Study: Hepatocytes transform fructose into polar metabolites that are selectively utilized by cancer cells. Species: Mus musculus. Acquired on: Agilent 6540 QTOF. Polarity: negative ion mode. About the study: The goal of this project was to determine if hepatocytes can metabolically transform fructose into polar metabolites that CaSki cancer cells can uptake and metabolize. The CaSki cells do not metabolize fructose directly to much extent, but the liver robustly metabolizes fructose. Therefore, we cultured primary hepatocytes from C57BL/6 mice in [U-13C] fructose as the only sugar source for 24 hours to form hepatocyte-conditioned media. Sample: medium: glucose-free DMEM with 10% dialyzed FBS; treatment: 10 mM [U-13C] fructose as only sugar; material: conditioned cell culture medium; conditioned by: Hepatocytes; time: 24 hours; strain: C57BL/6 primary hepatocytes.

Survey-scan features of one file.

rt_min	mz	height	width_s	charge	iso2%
1.82	186.974	1.2e3	13	-	-
1.82	127.897	8.3e2	25	-	-
1.84	282.944	1.8e3	6	-	-
1.84	149.005	1.5e3	22	-	-
1.84	277.928	1.3e3	24	-	-
1.84	286.940	1.3e3	8	-	-
1.84	1016.679	8.9e2	12	-	-
1.85	213.002	1.2e3	18	-	-
1.85	696.773	1.1e3	6	-	-
1.85	1085.306	1.0e3	7	-	-
1.85	789.739	9.6e2	20	-	-
1.85	803.071	8.6e2	8	3	-
1.85	238.931	8.6e2	13	-	-
1.85	649.814	8.6e2	29	-	-
1.87	328.910	1.4e3	10	-	-
1.87	230.984	1.3e3	8	-	-
1.87	1222.600	9.8e2	17	-	-
1.87	281.253	8.3e2	10	-	-
1.87	944.694	8.2e2	14	-	-
1.87	325.187	8.1e2	6	-	-
1.87	456.839	8.0e2	23	-	-
1.87	340.913	7.6e2	10	-	-
1.87	1120.960	7.3e2	13	-	-
1.89	214.837	1.1e3	20	-	-
1.89	984.680	1.0e3	26	-	-
1.89	154.995	9.0e2	13	-	-
1.89	204.918	8.0e2	6	-	-
1.89	1460.516	7.4e2	19	-	-
1.90	454.878	1.3e3	6	-	-
1.90	909.044	1.2e3	10	-	-
1.90	350.875	7.9e2	7	-	-
1.92	124.977	1.4e3	15	-	-
1.92	343.896	1.1e3	8	-	-
1.92	1155.961	9.7e2	27	-	-
1.92	767.744	9.5e2	8	-	-
1.92	1184.616	9.3e2	18	-	-
1.92	951.694	9.0e2	26	-	-
1.92	461.899	8.4e2	7	-	-
1.92	1090.145	8.3e2	10	-	-
1.92	1117.659	7.8e2	5	-	-
1.92	490.967	7.6e2	7	-	-
1.94	108.998	1.7e3	22	-	-
1.94	333.098	1.4e3	12	-	-
1.94	250.946	1.2e3	16	-	-
1.94	280.987	1.1e3	14	-	-
1.94	238.928	9.7e2	10	-	-
1.94	1016.694	8.8e2	6	-	-
1.94	374.889	8.7e2	13	-	-
1.94	117.006	7.3e2	12	-	-
1.95	85.028	2.1e3	19	-	-
1.95	294.184	1.1e3	9	-	-
1.95	1213.272	8.6e2	22	-	-
1.95	111.004	8.3e2	24	-	-
1.97	169.007	1.1e3	8	-	-
1.99	281.249	8.6e2	7	-	-
2.00	256.240	2.6e3	212	-	-
2.00	96.984	1.4e3	11	-	-
2.00	328.905	1.3e3	7	-	-
2.00	157.124	1.0e3	21	-	-
2.00	1285.072	9.4e2	10	-	-
2.00	1142.940	9.1e2	7	-	-
2.00	154.999	8.3e2	4	-	-
2.00	1156.628	8.2e2	8	-	-
2.00	273.928	7.6e2	9	-	-
2.04	547.837	1.8e3	6	-	-
2.04	121.042	1.7e3	15	-	-
2.04	116.006	1.3e3	22	-	-
2.04	143.112	1.0e3	14	-	-
2.04	131.970	9.8e2	14	-	-
2.05	165.057	1.4e3	11	-	-
2.07	91.023	1.7e3	10	-	-
2.07	1213.260	1.3e3	7	-	-
2.07	212.838	8.8e2	16	-	-
2.09	1050.652	1.3e3	7	-	-
2.09	134.976	1.2e3	38	-	-
2.09	227.203	1.1e3	5	-	-
2.09	237.128	9.1e2	9	-	-
2.10	428.841	2.6e3	37	-	-
2.14	613.303	2.9e3	66	-	-
2.14	426.844	2.9e3	39	-	-
2.14	696.779	2.9e3	11	-	-
2.14	932.704	2.4e3	29	-	-
2.14	852.728	2.2e3	5	-	-
2.14	1036.982	2.1e3	12	3	-
2.14	838.728	2.0e3	4	-	-
2.15	900.092	3.0e3	5	-	-
2.15	825.390	2.9e3	11	-	-
2.15	860.382	2.9e3	6	-	-
2.15	1063.373	2.8e3	4	-	-
2.15	873.718	2.7e3	9	-	-
2.15	789.745	2.7e3	5	-	-
2.15	1014.991	2.6e3	9	-	-
2.15	710.154	2.5e3	4	-	-
2.15	754.421	2.4e3	8	3	-
2.15	1155.959	2.4e3	10	-	-
2.15	368.891	2.3e3	5	-	-
2.15	547.402	2.3e3	6	-	-
2.15	1001.673	2.2e3	6	-	-
2.15	817.406	2.2e3	9	-	-
2.15	1169.340	2.2e3	5	-	-
2.15	1078.662	2.1e3	6	-	-
2.15	896.040	2.1e3	5	-	-
2.15	971.726	2.1e3	4	-	-
2.15	1184.619	2.0e3	6	-	-
2.15	944.698	1.8e3	6	-	-
2.15	1002.000	1.8e3	8	-	-
2.15	1015.334	1.7e3	11	-	-
2.15	909.373	1.6e3	8	3	-
2.15	1120.965	1.5e3	8	-	-
2.15	683.777	1.5e3	8	-	-
2.15	338.910	1.3e3	46	-	-
2.15	1016.679	1.3e3	14	-	-
2.17	1131.637	2.9e3	5	-	-
2.17	1107.306	2.9e3	9	-	-
2.17	1004.177	2.8e3	6	-	-
2.17	1090.134	2.8e3	7	-	-
2.17	1354.558	2.8e3	5	-	-
2.17	560.321	2.8e3	12	-	-
2.17	567.399	2.6e3	5	-	-
2.17	1177.945	2.5e3	6	-	-
2.17	1147.351	2.4e3	7	-	-
2.17	1268.598	2.3e3	5	-	-
2.17	994.011	2.3e3	6	-	-
2.17	803.403	2.2e3	6	-	-
2.17	185.080	2.1e3	8	-	-
2.17	1213.282	2.1e3	4	-	-
2.17	1672.453	2.1e3	8	-	-
2.17	580.316	2.1e3	26	-	-
2.17	726.351	2.0e3	5	-	-
2.17	600.383	2.0e3	5	-	-
2.17	1374.568	2.0e3	6	-	-
2.17	441.437	2.0e3	6	-	-
2.17	324.980	1.8e3	27	-	-
2.17	105.938	1.8e3	57	-	-
2.17	325.187	1.6e3	8	-	-
2.17	277.931	1.3e3	23	-	-
2.19	394.981	3.0e3	27	-	-
2.19	142.017	2.6e3	11	-	-
2.19	185.974	1.5e3	41	-	-
2.19	548.837	1.4e3	22	-	-
2.20	163.041	2.7e3	23	-	-
2.20	87.010	2.3e3	15	-	-
2.20	444.976	2.1e3	17	-	-
2.20	129.014	1.9e3	7	-	-
2.20	230.988	1.7e3	7	-	-
2.20	106.005	1.6e3	55	-	-
2.22	58.030	1.7e3	4	-	-
2.25	712.964	2.1e3	8	-	-
2.25	195.987	2.1e3	5	-	-
2.25	166.059	2.0e3	8	-	-
2.25	523.017	1.7e3	8	-	-
2.25	545.010	1.5e3	7	-	-
2.25	90.021	1.4e3	15	-	-
2.25	588.988	1.2e3	5	-	-
2.27	547.910	2.9e3	5	-	-
2.27	192.976	2.8e3	7	-	-
2.27	342.099	2.1e3	10	-	-
2.27	642.882	1.9e3	7	-	-
2.27	695.875	1.8e3	8	-	-
2.27	377.060	1.6e3	7	-	-
2.27	778.941	1.5e3	8	-	-
2.27	412.948	1.4e3	6	-	-
2.27	452.943	1.4e3	5	-	-
2.27	748.848	1.3e3	9	-	-
2.27	854.811	1.1e3	6	-	-
2.27	518.922	1.0e3	7	-	-
2.27	377.978	9.3e2	5	-	-
2.27	1226.625	7.2e2	8	-	-
2.29	589.908	2.5e3	6	-	-
2.29	306.985	2.2e3	10	-	-
2.29	230.938	1.9e3	8	-	-
2.29	600.894	1.8e3	6	-	-
2.29	484.437	1.4e3	5	-	-
2.29	254.106	1.3e3	9	-	-
2.29	874.818	1.3e3	5	-	-
2.29	406.912	1.2e3	5	-	-
2.29	444.977	1.2e3	14	-	-
2.29	203.868	8.0e2	7	-	-
2.30	222.081	2.1e3	6	-	-
2.30	185.082	1.6e3	17	-	-
2.30	346.979	1.6e3	6	-	-
2.30	653.864	1.4e3	7	-	-
2.30	346.878	1.2e3	9	-	-
2.30	127.899	8.5e2	18	-	-
2.30	115.072	8.2e2	18	-	-
2.32	562.872	1.5e3	8	-	-
2.32	96.982	1.5e3	8	-	-
2.32	1085.304	1.1e3	5	-	-
2.32	580.822	1.0e3	16	-	-
2.32	548.835	9.9e2	27	-	-
2.32	214.836	8.9e2	10	-	-
2.32	325.182	8.7e2	8	-	-
2.34	141.017	2.5e3	9	-	-
2.34	312.917	1.7e3	9	-	-
2.34	97.029	1.5e3	11	-	-
2.34	346.874	1.1e3	11	-	-
2.34	982.007	1.1e3	62	-	-
2.34	1222.601	9.6e2	21	-	-
2.34	719.095	9.2e2	20	-	-
2.34	80.013	9.1e2	27	-	-
2.35	348.039	1.6e3	18	-	-
2.35	1213.269	8.5e2	9	-	-
2.37	950.694	2.7e3	54	-	-
2.37	732.095	1.7e3	38	-	-
2.37	932.704	1.7e3	24	-	-
2.37	108.996	1.5e3	13	-	-
2.37	614.807	1.5e3	34	-	-
2.37	331.472	1.0e3	8	-	-
2.37	878.712	1.0e3	10	-	-
2.37	789.744	9.7e2	12	-	-
2.37	135.953	7.7e2	8	-	-
2.37	760.757	7.3e2	8	-	-
2.39	346.052	2.1e3	12	-	-
2.39	192.073	1.5e3	6	-	-
2.39	557.981	1.3e3	7	-	-
2.39	244.006	1.1e3	9	-	-
2.39	1037.142	1.1e3	6	-	-
2.39	408.029	9.1e2	10	-	-
2.39	479.199	7.6e2	7	-	-
2.39	972.688	7.1e2	15	-	-
2.39	817.406	6.9e2	9	-	-
2.40	368.033	2.9e3	10	-	-
2.40	826.738	2.0e3	61	-	-
2.40	474.001	1.8e3	8	-	-
2.40	767.417	1.6e3	33	-	-
2.40	171.966	1.5e3	15	-	-
2.40	1089.642	1.4e3	55	-	-
2.40	437.435	1.4e3	7	-	-
2.40	230.983	1.4e3	9	-	-
2.40	426.443	1.2e3	5	-	-
2.40	244.010	1.1e3	9	-	-
2.40	792.748	1.1e3	53	-	-
2.40	1117.655	1.0e3	52	-	-
2.40	338.905	9.5e2	9	-	-
2.40	971.701	7.9e2	17	-	-
2.42	864.727	2.5e3	64	-	-
2.42	686.281	2.0e3	10	2	-
2.42	123.972	1.6e3	13	-	-
2.42	426.845	1.5e3	99	-	-
2.42	328.909	1.1e3	27	-	-
2.42	1226.601	1.0e3	24	-	-
2.42	196.942	9.8e2	22	-	-
2.42	873.725	9.7e2	22	-	-
2.42	340.901	9.2e2	8	-	-
2.42	1155.949	8.7e2	19	-	-
2.42	984.688	8.5e2	13	-	-
2.42	131.970	8.3e2	24	-	-
2.42	1016.685	8.1e2	12	-	-
2.44	1001.339	1.5e3	34	-	-
2.44	951.188	1.0e3	16	-	-
2.44	95.062	7.5e2	23	-	-
2.44	944.360	7.3e2	7	-	-
2.45	124.001	2.1e3	26	-	-
2.45	719.767	1.7e3	15	-	-
2.45	873.381	1.7e3	20	-	-
2.45	346.876	1.4e3	9	-	-
2.45	1071.981	1.3e3	31	-	-
2.45	227.203	1.1e3	14	-	-
2.45	895.706	9.5e2	16	-	-
2.45	1354.549	9.2e2	13	-	-
2.45	174.961	9.2e2	12	-	-
2.45	1142.947	8.1e2	8	-	-
2.45	355.874	7.9e2	9	-	-
2.45	1004.672	7.3e2	14	-	-
2.47	944.025	1.7e3	26	-	-
2.47	979.348	1.5e3	33	-	-
2.47	227.207	1.1e3	13	-	-
2.47	1085.322	1.0e3	16	-	-
2.47	1275.070	8.8e2	9	-	-
2.47	456.844	7.3e2	15	-	-
2.49	368.888	2.4e3	56	-	-
2.49	1049.990	1.4e3	21	-	-
2.49	931.193	1.4e3	43	-	-
2.49	979.673	9.2e2	17	-	-
2.49	325.191	8.6e2	8	-	-
2.49	417.854	7.5e2	10	-	-
2.49	838.395	7.3e2	18	-	-
2.49	424.983	7.3e2	7	-	-
2.50	772.251	1.8e3	19	-	-
2.50	966.016	1.6e3	33	-	-
2.50	162.079	1.2e3	10	-	-
2.50	428.841	1.2e3	28	-	-
2.50	178.967	9.0e2	12	-	-
2.50	1191.286	7.4e2	8	-	-
2.52	562.877	1.7e3	24	-	-
2.52	482.355	8.8e2	12	-	-
2.52	951.695	8.0e2	13	-	-
2.54	686.282	2.0e3	5	-	-
2.54	143.035	1.9e3	18	-	-
2.54	400.116	1.5e3	21	-	-
2.54	739.762	1.2e3	33	-	-
2.54	898.703	8.1e2	18	-	-
2.54	272.022	7.9e2	12	-	-
2.54	1301.568	7.1e2	6	-	-
2.55	124.974	1.4e3	17	-	-
2.55	277.929	1.3e3	11	-	-
2.55	633.802	1.1e3	42	-	-
2.55	449.866	8.1e2	10	-	-
2.55	490.962	7.4e2	11	-	-
2.55	376.478	7.2e2	4	-	-
2.57	111.020	1.9e3	12	-	-
2.57	873.388	1.6e3	17	-	-
2.57	874.811	1.3e3	15	-	-
2.57	255.093	1.3e3	10	-	-
2.57	1107.311	9.6e2	18	-	-
2.57	364.885	9.6e2	10	-	-
2.57	825.395	9.1e2	8	-	-
2.57	1036.975	8.6e2	5	-	-
2.57	238.933	8.1e2	12	-	-
2.57	895.727	7.3e2	14	-	-
2.59	116.938	2.0e3	25	-	-
2.59	312.919	1.9e3	70	-	-
2.59	96.983	1.6e3	12	-	-
2.59	444.980	1.2e3	10	-	-
2.59	375.871	8.3e2	5	-	-
2.59	608.006	8.3e2	15	-	-
2.59	866.720	7.5e2	17	-	-
2.60	526.832	2.4e3	43	-	-
2.60	413.081	2.0e3	15	-	-
2.60	821.829	1.2e3	19	-	-
2.60	757.854	1.1e3	17	-	-
2.60	1109.634	9.0e2	27	-	-
2.60	462.443	8.8e2	17	-	-
2.60	196.869	8.4e2	10	-	-
2.60	294.181	8.2e2	16	-	-
2.60	971.693	8.2e2	7	-	-
2.60	376.971	7.1e2	9	-	-
2.62	230.986	1.4e3	12	-	-
2.62	523.933	1.3e3	21	-	-
2.62	541.027	1.0e3	12	-	-
2.62	524.011	1.0e3	4	-	-
2.62	704.875	9.8e2	20	-	-
2.62	1220.819	8.4e2	9	-	-
2.62	214.837	8.0e2	7	-	-
2.62	136.990	7.6e2	8	-	-
2.62	241.219	6.9e2	15	-	-
2.64	690.983	3.0e3	16	-	-
2.64	481.941	2.4e3	18	-	-
2.64	171.964	1.8e3	72	-	-
2.64	417.054	1.7e3	14	-	-
2.64	201.058	1.4e3	9	-	-
2.64	712.965	1.4e3	18	-	-
2.64	534.921	1.2e3	13	-	-
2.64	545.927	1.2e3	15	-	-
2.64	1014.984	9.1e2	19	-	-
2.64	273.123	8.5e2	5	-	-
2.64	1022.755	8.1e2	9	-	-
2.65	461.945	2.8e3	14	-	-
2.65	450.953	2.5e3	16	-	-
2.65	563.016	2.3e3	20	-	-
2.65	662.883	1.7e3	16	-	-
2.65	556.925	1.2e3	6	-	-
2.65	470.951	1.0e3	7	-	-
2.65	280.988	9.8e2	8	-	-
2.65	514.928	9.7e2	20	-	-
2.65	1195.603	9.4e2	20	-	-
2.65	646.986	9.3e2	6	-	-
2.65	651.885	9.2e2	16	-	-
2.65	668.978	8.5e2	9	-	-
2.65	204.918	8.3e2	6	-	-
2.65	255.983	7.9e2	4	-	-
2.65	931.362	7.4e2	4	-	-
2.65	969.785	7.2e2	7	-	-
2.67	175.047	2.9e3	19	-	-
2.67	435.061	1.7e3	19	-	-
2.67	556.918	1.4e3	16	-	-
2.67	503.935	1.4e3	13	-	-
2.67	397.975	1.4e3	16	-	-
2.67	768.849	1.2e3	19	-	-
2.67	609.900	1.1e3	14	-	-
2.67	810.837	1.1e3	20	-	-
2.67	863.819	1.1e3	10	-	-
2.67	180.985	8.9e2	8	-	-
2.67	696.776	8.6e2	32	-	-
2.69	715.862	1.3e3	16	-	-
2.69	598.911	1.3e3	20	-	-
2.69	772.750	1.1e3	36	-	-
2.69	1098.668	1.0e3	32	-	-
2.69	462.454	9.1e2	7	-	-
2.69	253.219	7.4e2	13	-	-
2.69	338.059	7.4e2	11	-	-
2.70	523.017	2.8e3	19	-	-
2.70	428.959	2.2e3	22	-	-
2.70	984.672	7.9e2	14	-	-
2.72	355.980	2.7e3	15	-	-
2.72	951.190	1.0e3	5	-	-
2.72	1107.299	9.3e2	11	-	-
2.72	898.217	9.3e2	31	2	-
2.74	130.050	1.8e3	7	-	-
2.74	342.599	9.3e2	22	-	-
2.74	739.771	8.5e2	7	-	-
2.74	628.984	8.4e2	16	-	-
2.75	216.974	2.8e3	13	-	-
2.75	114.018	1.5e3	14	-	-
2.75	150.099	1.1e3	7	-	-
2.75	325.184	9.1e2	21	-	-
2.75	203.870	8.5e2	7	-	-
2.75	1162.630	8.3e2	10	-	-
2.75	173.120	8.0e2	9	-	-
2.77	185.079	2.9e3	21	-	-
